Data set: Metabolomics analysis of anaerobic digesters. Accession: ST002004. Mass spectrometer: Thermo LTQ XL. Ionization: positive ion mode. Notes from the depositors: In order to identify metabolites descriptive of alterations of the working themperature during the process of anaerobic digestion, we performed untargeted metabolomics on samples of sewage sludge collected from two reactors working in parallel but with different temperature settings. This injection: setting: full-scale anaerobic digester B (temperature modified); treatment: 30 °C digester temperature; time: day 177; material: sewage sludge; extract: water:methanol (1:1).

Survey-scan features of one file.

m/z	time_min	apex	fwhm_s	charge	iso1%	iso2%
268.109	3.50	2.6e4	18	-	-	-
252.103	3.50	1.5e4	9	-	-	-
154.072	3.50	1.2e4	17	-	-	-
79.989	3.52	3.6e5	7	-	-	-
69.044	3.53	2.4e5	5	-	-	-
64.015	3.55	2.4e5	8	-	-	-
272.100	3.56	4.3e4	44	-	-	-
273.084	3.56	2.0e4	34	-	-	-
330.336	3.56	8.7e3	6	-	-	-
287.116	3.58	3.2e4	14	-	-	-
137.050	3.58	2.2e4	8	-	-	-
224.114	3.58	1.7e4	34	-	-	-
137.056	3.58	8.6e3	18	-	-	-
88.075	3.59	2.8e5	7	-	-	-
175.001	3.59	3.2e4	39	-	-	-
69.044	3.62	2.5e5	12	-	-	-
59.060	3.62	1.4e5	8	-	-	-
138.042	3.62	3.0e4	56	-	-	-
114.091	3.62	1.3e4	30	-	-	-
182.103	3.62	7.8e3	23	-	-	-
311.146	3.64	7.8e3	51	-	-	-
79.989	3.65	3.7e5	6	-	-	-
88.075	3.65	3.0e5	4	-	-	-
137.059	3.65	1.0e4	7	-	-	-
159.027	3.65	8.8e3	24	-	-	-
60.044	3.67	2.6e5	6	-	-	-
268.099	3.67	2.1e4	4	-	-	-
203.139	3.70	1.5e4	7	-	-	-
291.048	3.72	2.4e4	52	-	-	-
60.044	3.73	2.7e5	10	-	-	-
137.058	3.73	1.2e4	8	-	-	-
79.989	3.75	4.0e5	6	-	-	-
163.017	3.76	3.0e4	36	-	-	-
69.044	3.78	2.7e5	14	-	-	-
64.015	3.78	2.7e5	7	1	2	-
287.116	3.78	3.3e4	7	-	-	-
79.989	3.79	3.7e5	7	-	-	-
137.043	3.81	4.5e4	8	-	-	-
81.987	3.81	1.5e4	22	-	-	-
388.147	3.83	1.3e4	66	-	-	-
199.180	3.83	1.2e4	19	-	-	-
253.093	3.84	1.1e5	52	1	11	-
213.053	3.84	1.2e4	17	-	-	-
225.054	3.86	5.9e4	132	-	-	-
140.081	3.86	1.4e4	43	-	-	-
105.042	3.86	9.5e3	54	-	-	-
69.044	3.87	2.4e5	9	-	-	-
259.107	3.87	1.2e4	20	-	-	-
137.058	3.89	1.4e4	6	-	-	-
268.111	3.89	8.6e3	14	-	-	-
137.068	3.89	7.8e3	40	-	-	-
142.016	3.92	5.0e4	57	-	-	-
475.325	3.92	7.8e3	60	-	-	-
287.116	3.93	3.5e4	15	1	12	-
96.921	3.93	9.4e3	10	-	-	-
105.042	3.93	9.3e3	18	-	-	-
138.049	3.95	1.3e5	13	-	-	-
137.043	3.95	3.0e4	6	-	-	-
60.044	3.96	2.8e5	7	-	-	-
69.044	3.96	2.8e5	5	1	3	-
64.015	3.98	3.0e5	10	-	-	-
137.058	3.98	9.6e3	8	-	-	-
126.066	3.98	9.3e3	7	-	-	-
124.087	3.98	8.6e3	24	-	-	-
60.044	4.00	3.0e5	5	-	-	-
59.060	4.00	1.5e5	16	-	-	-
96.921	4.00	8.6e3	6	-	-	-
166.097	4.00	7.9e3	14	-	-	-
136.059	4.04	1.1e4	12	-	-	-
269.100	4.06	1.2e4	12	-	-	-
74.096	4.09	5.1e4	97	-	-	-
81.044	4.09	9.6e3	20	-	-	-
521.172	4.14	9.6e3	17	-	-	-
114.091	4.14	9.4e3	19	-	-	-
109.076	4.14	7.9e3	23	-	-	-
64.015	4.15	3.1e5	9	-	-	-
59.060	4.15	1.5e5	13	1	2	-
138.049	4.18	1.5e5	40	-	-	-
137.043	4.18	2.5e4	7	-	-	-
269.100	4.18	8.5e3	9	-	-	-
69.044	4.20	2.4e5	7	-	-	-
99.055	4.20	1.4e4	27	-	-	-
268.097	4.21	1.2e4	12	-	-	-
64.015	4.23	2.6e5	7	1	2	-
138.042	4.23	2.6e4	36	-	-	-
81.987	4.24	2.3e4	24	-	-	-
119.029	4.24	7.7e3	28	-	-	-
105.042	4.26	8.4e3	15	-	-	-
199.038	4.28	1.0e4	49	-	-	-
137.058	4.28	8.6e3	15	-	-	-
377.145	4.31	3.6e4	50	-	-	-
404.142	4.32	1.9e4	26	-	-	-
378.321	4.32	1.0e4	15	-	-	-
159.043	4.34	9.6e4	111	-	-	-
269.080	4.34	1.7e4	14	-	-	-
114.091	4.34	1.0e4	20	-	-	-
378.148	4.35	7.9e3	19	-	-	-
344.228	4.38	3.9e4	69	-	-	-
380.191	4.38	9.1e3	23	-	-	-
552.264	4.38	7.7e3	26	-	-	-
